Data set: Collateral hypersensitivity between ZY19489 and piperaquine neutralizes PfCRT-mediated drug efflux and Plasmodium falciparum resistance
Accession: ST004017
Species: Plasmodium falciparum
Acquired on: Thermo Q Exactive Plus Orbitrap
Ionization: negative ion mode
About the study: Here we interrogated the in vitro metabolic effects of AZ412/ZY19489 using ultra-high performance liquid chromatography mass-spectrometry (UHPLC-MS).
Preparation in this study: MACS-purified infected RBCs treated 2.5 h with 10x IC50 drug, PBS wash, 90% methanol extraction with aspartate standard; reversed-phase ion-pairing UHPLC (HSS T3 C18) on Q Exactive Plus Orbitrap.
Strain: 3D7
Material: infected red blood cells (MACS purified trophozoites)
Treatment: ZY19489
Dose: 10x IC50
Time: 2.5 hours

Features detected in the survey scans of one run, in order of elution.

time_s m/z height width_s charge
915 188.101 7.6e4 8 -
916 143.108 2.5e5 10 1
916 258.135 9.2e4 29 -
916 163.062 7.7e4 6 -
916 142.021 5.5e4 69 -
917 198.114 1.7e5 36 1
917 439.160 1.4e5 6 1
917 231.088 1.3e5 5 -
917 284.224 9.0e4 10 -
917 322.135 7.1e4 7 -
917 169.062 6.9e4 7 -
917 385.188 3.9e5 5 1
917 123.625 3.6e5 6 -
917 323.132 2.9e5 6 1
917 344.136 2.2e5 6 1
917 455.230 1.6e5 6 1
917 360.131 1.6e5 6 1
917 495.082 1.5e5 8 1
917 480.089 1.4e5 6 -
917 603.263 1.3e5 5 1
917 337.148 8.0e4 8 -
917 453.215 7.0e4 6 -
917 123.016 6.8e4 6 -
917 395.112 6.2e4 6 -
917 387.167 6.2e4 7 -
917 179.484 5.7e4 6 -
918 481.085 4.8e5 6 1
918 191.093 1.7e5 13 -
918 401.183 7.9e4 6 -
918 793.225 7.0e4 6 1
918 450.084 6.1e4 5 -
919 243.172 7.7e4 20 -
919 367.139 7.0e4 6 -
919 203.093 6.9e4 19 -
919 443.230 5.7e5 5 1
919 170.119 3.6e5 58 1
919 227.091 9.2e4 8 -
919 174.954 8.1e4 14 -
919 171.013 6.1e4 9 -
920 232.105 6.4e4 10 -
920 147.092 6.2e4 9 -
920 313.184 5.8e4 7 -
920 250.116 2.0e5 10 -
920 305.198 9.1e4 7 -
920 471.225 7.4e4 4 -
920 235.097 5.9e4 7 -
921 189.094 2.6e5 8 1
921 442.210 2.2e5 5 1
921 259.098 1.7e5 7 -
921 258.102 1.2e5 6 -
921 233.101 9.8e4 5 -
921 215.093 9.3e4 7 -
921 374.256 8.1e4 8 -
921 188.098 6.0e4 7 -
922 186.114 2.2e5 13 -
922 143.072 4.4e5 50 1
922 251.112 4.0e5 10 1
922 261.135 1.1e5 7 -
922 258.208 5.8e4 10 -
922 226.070 5.7e4 7 -
923 111.082 4.5e5 11 1
923 225.114 4.3e5 7 1
923 279.107 2.0e5 7 -
923 278.111 1.0e5 7 -
923 304.554 8.6e4 11 -
923 204.125 8.3e4 17 -
923 171.103 4.5e5 112 -
923 290.198 7.3e4 13 -
923 302.162 7.0e4 39 -
923 250.092 5.4e4 6 -
925 188.093 1.6e5 7 -
926 168.103 2.0e5 9 1
926 503.961 1.4e5 6 -
926 657.944 1.3e5 6 -
926 165.039 6.1e4 7 -
927 233.104 2.3e5 14 -
927 174.961 5.6e4 8 -
928 465.984 3.8e5 5 1
928 189.077 1.7e5 6 -
928 399.324 1.3e5 9 1
928 276.107 9.3e4 6 -
928 579.029 1.9e5 7 1
928 443.230 1.4e5 8 -
928 227.130 1.2e5 6 -
929 142.088 9.8e4 7 -
929 152.020 8.2e4 20 -
929 473.100 6.8e4 8 -
929 468.225 6.7e4 6 -
929 130.945 1.8e5 17 -
929 344.136 1.3e5 8 -
929 337.148 9.1e4 9 -
929 328.250 9.0e4 8 -
929 281.123 8.4e4 5 -
929 202.109 7.9e4 9 -
929 127.002 6.9e4 66 -
929 354.924 5.6e4 7 -
930 274.167 5.3e5 14 1
930 159.067 2.3e5 3 -
930 385.188 1.8e5 8 1
930 439.160 1.4e5 8 1
930 360.131 1.3e5 7 1
930 395.153 7.3e4 9 -
931 323.132 2.8e5 8 1
931 401.183 5.6e4 8 -
931 463.188 8.7e4 9 -
931 627.124 8.5e4 7 -
932 603.263 3.9e5 6 1
932 481.086 3.9e5 8 1
932 595.278 2.2e5 5 1
932 457.246 2.1e5 8 1
932 602.267 1.1e5 6 -
932 480.089 9.6e4 7 -
932 409.560 7.8e4 5 2
932 367.139 6.6e4 9 -
932 322.135 6.0e4 9 -
932 793.225 5.9e4 7 1
932 496.990 5.5e4 5 -
932 543.967 1.6e5 6 1
932 495.082 1.4e5 9 1
932 305.161 1.4e5 8 -
932 697.950 1.0e5 6 1
932 297.127 8.6e4 7 1
933 297.145 7.9e4 8 -
933 374.927 5.7e4 8 -
934 506.974 1.3e5 6 1
935 388.946 1.4e5 5 1
935 411.146 9.5e4 12 1
935 410.150 7.5e4 12 1
935 300.219 9.0e4 8 1
935 534.198 6.1e4 6 1
936 504.945 2.1e5 8 1
936 638.033 9.3e4 6 1
937 658.927 2.8e5 6 1
937 362.921 1.1e5 7 -
937 402.996 1.0e5 6 1
937 387.167 6.1e4 14 1
937 787.945 6.1e4 5 1
937 508.978 5.6e4 6 -
937 748.923 5.6e5 5 1
937 552.895 2.5e5 5 1
937 706.878 8.7e4 5 1
937 290.949 8.0e4 6 -
937 448.903 6.5e4 7 -
938 462.900 1.4e5 8 1
939 303.193 2.6e5 11 1
939 286.167 1.4e5 16 1
941 400.946 2.4e5 7 1
941 306.193 7.6e4 14 -
942 771.950 4.9e5 6 1
942 784.152 6.3e4 6 1
942 350.181 8.5e4 6 1
944 603.958 3.7e5 6 1
944 524.962 2.0e5 5 1
944 703.937 1.5e5 9 1
944 778.462 6.6e4 4 1
944 612.946 5.9e4 5 -
944 621.931 5.7e4 7 -
944 282.149 2.3e5 10 1
944 620.428 1.3e5 6 1
945 513.974 6.1e4 7 1
946 734.866 2.7e5 7 -
946 366.929 1.1e5 8 1
947 357.277 8.6e4 12 1
947 489.996 4.4e5 7 1
949 373.152 3.0e5 7 1
949 313.130 2.5e5 7 1
949 264.138 7.7e4 15 1
951 300.255 1.6e5 10 1
953 411.397 8.7e4 9 1
953 358.908 5.5e4 29 -
957 392.265 1.9e5 7 1
957 391.269 9.1e4 7 1
958 262.039 3.2e5 14 -
958 275.070 1.6e5 6 1
962 415.356 1.7e5 19 1
963 256.229 2.4e5 9 1
964 263.035 2.2e5 20 -
964 652.213 1.2e5 7 1
966 333.112 2.4e5 6 1
966 410.150 1.7e5 7 1
966 323.132 1.4e5 7 1
966 495.082 9.3e4 8 1
966 367.139 6.5e4 6 1
966 454.157 6.0e4 7 1
966 385.188 5.9e4 7 1
966 603.264 5.6e4 5 1
966 411.146 2.2e5 7 1
966 301.250 1.6e5 10 1
966 481.086 1.1e5 7 1
966 361.272 8.8e4 11 1
966 455.153 6.8e4 6 1
968 371.061 2.3e5 6 1
968 272.115 8.5e4 7 1
973 348.150 5.7e4 13 1
977 399.324 1.8e5 17 1
977 356.209 1.0e5 10 1
977 260.188 1.0e5 22 1
977 270.208 1.2e5 10 1
977 433.188 7.5e4 6 1
978 254.214 8.3e4 10 1
